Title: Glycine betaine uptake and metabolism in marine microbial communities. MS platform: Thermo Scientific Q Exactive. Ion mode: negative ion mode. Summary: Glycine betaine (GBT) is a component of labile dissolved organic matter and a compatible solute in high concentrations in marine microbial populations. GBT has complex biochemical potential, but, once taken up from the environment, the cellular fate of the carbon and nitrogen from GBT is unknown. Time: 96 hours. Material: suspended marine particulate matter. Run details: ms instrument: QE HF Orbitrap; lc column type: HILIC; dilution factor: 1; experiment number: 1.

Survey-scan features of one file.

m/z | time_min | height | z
60.988 | 2.23 | 6.7e6 | -
143.107 | 2.23 | 6.6e6 | 1
170.027 | 2.27 | 6.5e6 | 1
106.040 | 2.27 | 5.5e6 | 1
188.096 | 2.27 | 1.0e6 | 2
132.056 | 2.27 | 9.0e5 | -
61.001 | 2.28 | 1.4e6 | -
351.218 | 2.30 | 1.0e6 | 1
61.995 | 2.31 | 8.5e6 | -
165.963 | 2.33 | 3.3e6 | 1
106.040 | 2.38 | 9.5e6 | -
107.035 | 2.38 | 1.9e6 | -
65.013 | 2.38 | 1.4e6 | -
91.029 | 2.38 | 1.2e6 | -
129.091 | 2.39 | 2.6e6 | 1
83.024 | 2.39 | 2.1e6 | -
109.040 | 2.39 | 1.4e6 | -
82.040 | 2.39 | 1.1e6 | -
246.114 | 2.40 | 3.6e7 | 1
202.123 | 2.40 | 4.0e6 | 1
165.978 | 2.42 | 4.2e6 | 1
96.959 | 2.43 | 1.5e6 | -
171.011 | 2.43 | 9.2e5 | -
245.139 | 2.49 | 1.1e6 | -
134.006 | 2.54 | 7.8e6 | 1
150.001 | 2.54 | 4.3e6 | 1
60.996 | 2.56 | 7.0e6 | -
60.983 | 2.56 | 1.4e6 | -
178.054 | 2.60 | 9.1e6 | 1
115.075 | 2.62 | 1.0e7 | 1
83.024 | 2.63 | 2.2e6 | -
170.082 | 2.63 | 1.8e6 | -
109.040 | 2.65 | 1.6e6 | -
131.070 | 2.65 | 1.4e6 | -
91.029 | 2.65 | 1.2e6 | -
106.040 | 2.66 | 1.0e7 | 1
107.035 | 2.66 | 2.4e6 | -
82.040 | 2.66 | 1.3e6 | -
132.056 | 2.66 | 1.2e6 | -
145.051 | 2.66 | 1.0e6 | -
